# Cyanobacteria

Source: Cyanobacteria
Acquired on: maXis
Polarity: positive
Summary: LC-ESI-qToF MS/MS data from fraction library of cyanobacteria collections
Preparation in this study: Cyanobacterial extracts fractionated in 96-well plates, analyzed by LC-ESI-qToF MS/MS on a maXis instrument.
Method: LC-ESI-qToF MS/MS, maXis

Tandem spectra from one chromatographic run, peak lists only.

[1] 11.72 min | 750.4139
750.419 ... 3
747.855 ... 3
747.575 ... 3
746.558 ... 3
712.380 ... 20
711.382 ... 37
710.384 ... 44
709.382 ... 100
695.356 ... 4
694.349 ... 5
693.341 ... 3
655.313 ... 3
631.445 ... 3
511.266 ... 4
494.551 ... 5
437.306 ... 3
345.203 ... 3
226.953 ... 4

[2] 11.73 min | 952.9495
952.945 ... 9
869.519 ... 5
839.316 ... 6
786.621 ... 5
699.305 ... 5
678.379 ... 5
559.238 ... 8
525.609 ... 5
524.606 ... 18
523.599 ... 43
522.595 ... 100
493.541 ... 5
431.428 ... 5
422.238 ... 5
319.166 ... 5
239.253 ... 5
226.951 ... 17
175.953 ... 5

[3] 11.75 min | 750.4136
748.642 ... 3
747.837 ... 3
747.565 ... 3
746.845 ... 4
712.382 ... 32
711.380 ... 71
710.385 ... 61
709.381 ... 100
695.371 ... 4
695.331 ... 4
693.358 ... 8
388.845 ... 3
226.956 ... 5

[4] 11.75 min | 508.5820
508.577 ... 100
457.877 ... 4
449.163 ... 3
323.225 ... 4
312.326 ... 5
284.298 ... 10
271.322 ... 8
270.319 ... 5
267.205 ... 4
258.304 ... 3
257.263 ... 3
256.264 ... 9
254.281 ... 5
235.124 ... 3
227.259 ... 3
184.887 ... 3
146.119 ... 4
98.103 ... 3

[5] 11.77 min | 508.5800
508.574 ... 100
490.543 ... 4
439.876 ... 4
355.067 ... 6
340.356 ... 4
338.380 ... 4
312.325 ... 4
302.194 ... 4
285.294 ... 4
284.293 ... 9
283.321 ... 4
274.803 ... 5
256.297 ... 5
256.263 ... 7
243.277 ... 4
241.264 ... 4
211.221 ... 4
202.120 ... 4

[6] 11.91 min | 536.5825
536.577 ... 100
534.551 ... 8
534.521 ... 12
444.371 ... 12
295.143 ... 5
285.294 ... 9
284.295 ... 21
265.266 ... 6
264.264 ... 8
243.205 ... 5
211.140 ... 6
184.127 ... 6
181.147 ... 6
179.090 ... 6
160.132 ... 6
159.117 ... 6
157.006 ... 6
144.096 ... 6

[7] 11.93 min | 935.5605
935.557 ... 100
933.604 ... 14
695.290 ... 9
694.290 ... 12
693.293 ... 35
655.310 ... 24
649.317 ... 10
635.888 ... 9
623.289 ... 12
608.260 ... 18
607.257 ... 24
606.281 ... 9
589.278 ... 9
505.260 ... 12
504.248 ... 34
503.242 ... 75
226.953 ... 26
158.965 ... 9

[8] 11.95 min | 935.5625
935.556 ... 100
933.622 ... 13
770.856 ... 7
694.294 ... 12
693.292 ... 18
655.312 ... 4
634.876 ... 11
608.271 ... 5
607.259 ... 11
606.293 ... 5
579.264 ... 4
565.256 ... 5
520.248 ... 9
504.246 ... 16
503.245 ... 43
498.904 ... 7
362.928 ... 6
226.952 ... 14

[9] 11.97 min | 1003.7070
1003.704 ... 13
915.634 ... 12
581.318 ... 9
550.746 ... 8
527.351 ... 8
522.586 ... 10
498.906 ... 10
495.564 ... 34
494.565 ... 100
466.536 ... 12
457.850 ... 8
430.920 ... 13
388.857 ... 8
365.246 ... 8
362.918 ... 12
294.936 ... 12
243.949 ... 9
226.949 ... 38

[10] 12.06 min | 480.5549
480.550 ... 100
478.539 ... 5
477.480 ... 5
477.429 ... 6
477.042 ... 7
423.493 ... 6
413.269 ... 10
381.431 ... 6
371.166 ... 6
346.019 ... 6
343.097 ... 7
342.301 ... 6
313.167 ... 6
270.314 ... 7
256.264 ... 8
255.255 ... 7

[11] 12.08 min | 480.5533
480.549 ... 100
478.525 ... 6
478.343 ... 8
478.274 ... 8
455.891 ... 10
301.192 ... 12
284.337 ... 8
256.259 ... 17
255.748 ... 10
228.265 ... 8
228.233 ... 10
226.947 ... 8
206.873 ... 8
168.091 ... 8
134.986 ... 8

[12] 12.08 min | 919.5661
919.559 ... 100
917.603 ... 10
876.581 ... 12
835.545 ... 10
833.555 ... 14
832.557 ... 25
815.553 ... 10
714.842 ... 10
679.307 ... 18
592.264 ... 15
566.258 ... 12
535.380 ... 11
504.250 ... 13
503.249 ... 11
430.916 ... 19
362.925 ... 11
255.128 ... 10
226.948 ... 14

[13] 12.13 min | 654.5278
654.523 ... 100
651.552 ... 6
587.588 ... 7
454.876 ... 6
430.918 ... 10
422.886 ... 7
376.222 ... 7
362.926 ... 6
358.214 ... 29
311.923 ... 6
270.983 ... 6
263.115 ... 6
235.090 ... 7
226.949 ... 9
216.935 ... 7
160.089 ... 7
158.964 ... 6
150.089 ... 6

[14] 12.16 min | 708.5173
708.510 ... 67
706.591 ... 11
706.469 ... 9
665.460 ... 11
664.456 ... 17
663.451 ... 54
607.519 ... 9
607.388 ... 13
553.350 ... 9
552.331 ... 23
551.326 ... 46
496.263 ... 25
495.264 ... 100
440.207 ... 16
439.204 ... 20
430.921 ... 13
383.142 ... 12
226.950 ... 12

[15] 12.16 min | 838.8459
835.600 ... 11
702.862 ... 38
634.865 ... 10
567.897 ... 14
566.886 ... 27
550.708 ... 11
498.897 ... 11
467.383 ... 12
432.929 ... 11
431.948 ... 9
431.912 ... 10
430.915 ... 19
360.307 ... 10
297.992 ... 9
294.935 ... 10
226.950 ... 100
173.079 ... 9
158.964 ... 19

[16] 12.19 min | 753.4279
753.422 ... 12
751.796 ... 7
726.456 ... 6
712.385 ... 10
711.365 ... 17
710.394 ... 10
709.380 ... 16
687.443 ... 25
686.438 ... 76
685.434 ... 100
655.424 ... 6
639.437 ... 6
480.500 ... 6
420.876 ... 8
360.949 ... 7
357.159 ... 6
250.876 ... 6
226.952 ... 14

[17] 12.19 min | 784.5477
686.434 ... 22
685.430 ... 58
551.332 ... 14
544.439 ... 11
430.903 ... 14
362.998 ... 10
294.940 ... 10
278.182 ... 10
226.948 ... 46
158.964 ... 17
124.087 ... 16
123.093 ... 17
122.096 ... 100
118.122 ... 31
108.071 ... 10
107.076 ... 12
106.924 ... 10
100.114 ... 10

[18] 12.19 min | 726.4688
687.441 ... 10
686.438 ... 44
685.436 ... 100

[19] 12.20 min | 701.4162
701.408 ... 100
699.534 ... 6
698.670 ... 6
697.596 ... 6
634.880 ... 5
633.478 ... 4
606.535 ... 6
587.313 ... 5
566.884 ... 17
498.901 ... 20
498.440 ... 5
430.916 ... 96
362.926 ... 35
348.052 ... 4
227.952 ... 5
226.952 ... 29
158.967 ... 20
139.038 ... 6

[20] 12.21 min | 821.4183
758.579 ... 7
687.628 ... 8
687.443 ... 18
686.441 ... 62
685.433 ... 100
632.527 ... 7
547.901 ... 7
446.885 ... 9
420.824 ... 8
362.920 ... 15
356.231 ... 7
333.231 ... 8
320.861 ... 7
243.930 ... 7
226.952 ... 16
163.119 ... 14
161.107 ... 12
156.137 ... 7

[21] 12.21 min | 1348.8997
1348.891 ... 21
973.737 ... 6
701.691 ... 4
688.447 ... 8
687.446 ... 23
686.519 ... 5
686.436 ... 47
685.437 ... 100
634.862 ... 4
566.890 ... 6
550.135 ... 5
523.479 ... 4
430.916 ... 4
406.844 ... 4
405.853 ... 5
362.917 ... 5
276.949 ... 4
226.950 ... 11

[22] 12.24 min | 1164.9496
1164.943 ... 15
1130.033 ... 6
983.778 ... 6
688.437 ... 10
687.439 ... 10
686.439 ... 46
685.435 ... 100
634.883 ... 8
568.443 ... 6
537.294 ... 6
509.588 ... 7
499.902 ... 14
498.896 ... 12
495.572 ... 6
430.917 ... 6
320.104 ... 7
226.951 ... 14
78.987 ... 7

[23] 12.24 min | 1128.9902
1128.980 ... 14
996.693 ... 5
686.463 ... 5
685.431 ... 6
634.869 ... 5
584.888 ... 5
468.535 ... 8
467.534 ... 36
466.533 ... 100
462.843 ... 7
430.917 ... 9
360.178 ... 5
348.036 ... 5
333.946 ... 5
319.126 ... 6
226.950 ... 9
174.935 ... 5
152.061 ... 5

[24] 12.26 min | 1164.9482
1164.950 ... 12
1008.805 ... 9
909.338 ... 10
821.745 ... 10
717.520 ... 11
702.866 ... 10
687.855 ... 9
687.444 ... 28
686.440 ... 52
685.433 ... 100
618.760 ... 9
607.896 ... 10
566.918 ... 9
498.898 ... 19
441.301 ... 10
430.907 ... 15
301.171 ... 9
226.949 ... 42

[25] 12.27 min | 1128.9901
1128.981 ... 10
1125.771 ... 6
812.647 ... 6
686.445 ... 6
595.875 ... 6
559.514 ... 8
468.540 ... 15
467.533 ... 23
466.533 ... 100
447.895 ... 10
430.912 ... 14
371.161 ... 7
362.920 ... 6
307.159 ... 6
286.165 ... 6
270.334 ... 9
226.951 ... 13
216.928 ... 6

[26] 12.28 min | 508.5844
508.581 ... 100
505.511 ... 6
443.063 ... 4
437.309 ... 4
376.356 ... 5
320.685 ... 4
297.161 ... 5
285.341 ... 4
285.304 ... 5
284.291 ... 6
274.786 ... 4
270.966 ... 4
270.321 ... 6
256.301 ... 5
256.263 ... 8
226.946 ... 5
226.249 ... 5
74.108 ... 4

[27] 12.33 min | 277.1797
277.176 ... 100
275.130 ... 11
256.066 ... 8
255.070 ... 9
254.075 ... 11
244.101 ... 6
236.064 ... 5
214.015 ... 6
212.200 ... 5
212.015 ... 6
169.962 ... 5

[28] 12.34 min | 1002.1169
998.675 ... 8
957.712 ... 9
761.433 ... 9
703.506 ... 9
702.861 ... 18
702.155 ... 9
524.611 ... 10
523.600 ... 52
522.600 ... 100
494.557 ... 25
448.957 ... 9
440.295 ... 10
430.915 ... 10
389.113 ... 8
362.930 ... 20
294.952 ... 10
294.201 ... 9
226.952 ... 32

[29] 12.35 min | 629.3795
629.370 ... 100
627.537 ... 7
626.623 ... 6
626.536 ... 11
558.555 ... 6
542.575 ... 5
524.595 ... 5
497.271 ... 5
430.915 ... 8
426.424 ... 7
381.203 ... 6
362.926 ... 22
358.293 ... 6
311.295 ... 10
294.937 ... 8
276.962 ... 6
226.951 ... 19
180.072 ... 6

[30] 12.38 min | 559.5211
559.517 ... 100
557.489 ... 13
557.439 ... 7
556.510 ... 5
525.347 ... 4
518.341 ... 4
513.364 ... 4
430.928 ... 4
426.013 ... 4
422.884 ... 6
362.922 ... 4
361.691 ... 4
352.890 ... 4
315.199 ... 4
273.215 ... 4
235.130 ... 5
226.946 ... 7
121.035 ... 4

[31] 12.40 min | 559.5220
559.518 ... 100
557.564 ... 4
557.527 ... 3
557.355 ... 5
556.536 ... 4
546.556 ... 2
520.005 ... 2
516.543 ... 2
513.377 ... 2
493.103 ... 2
335.312 ... 2
330.851 ... 2
286.166 ... 2
280.205 ... 2
226.950 ... 8
200.967 ... 3
162.940 ... 2
158.962 ... 4

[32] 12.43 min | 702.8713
700.598 ... 17
699.591 ... 10
568.895 ... 21
566.890 ... 21
498.893 ... 14
494.559 ... 10
431.920 ... 20
430.915 ... 90
362.920 ... 42
315.185 ... 12
294.936 ... 16
281.131 ... 10
228.954 ... 13
226.951 ... 100
158.963 ... 42
158.938 ... 10
157.988 ... 13
126.833 ... 12

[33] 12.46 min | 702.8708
700.595 ... 10
579.363 ... 7
572.468 ... 8
566.899 ... 24
502.960 ... 7
498.899 ... 22
432.937 ... 10
431.912 ... 15
430.973 ... 8
430.916 ... 100
362.926 ... 15
303.161 ... 7
262.186 ... 9
231.134 ... 8
228.967 ... 7
226.952 ... 59
159.968 ... 7
158.964 ... 31

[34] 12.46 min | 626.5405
626.541 ... 100
624.628 ... 74
624.542 ... 18
623.713 ... 18
623.542 ... 34
558.491 ... 22
540.838 ... 14
523.595 ... 15
498.900 ... 18
430.916 ... 28
358.361 ... 17
345.247 ... 14
341.357 ... 21
311.296 ... 38
293.932 ... 16
235.130 ... 14
226.955 ... 18
142.061 ... 14

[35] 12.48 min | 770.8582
768.551 ... 9
738.373 ... 9
702.925 ... 10
702.877 ... 13
566.888 ... 35
558.273 ... 9
498.904 ... 24
431.961 ... 10
430.915 ... 27
373.263 ... 9
373.201 ... 9
363.226 ... 11
362.926 ... 17
227.955 ... 9
226.951 ... 100
158.964 ... 41
146.114 ... 9
140.093 ... 10

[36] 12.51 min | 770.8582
768.564 ... 17
767.576 ... 19
713.910 ... 12
705.602 ... 10
702.858 ... 16
634.881 ... 43
566.886 ... 61
499.896 ... 11
498.898 ... 47
430.911 ... 100
362.928 ... 35
294.935 ... 13
235.133 ... 16
227.952 ... 21
226.952 ... 100
158.963 ... 48
137.138 ... 11
108.080 ... 13
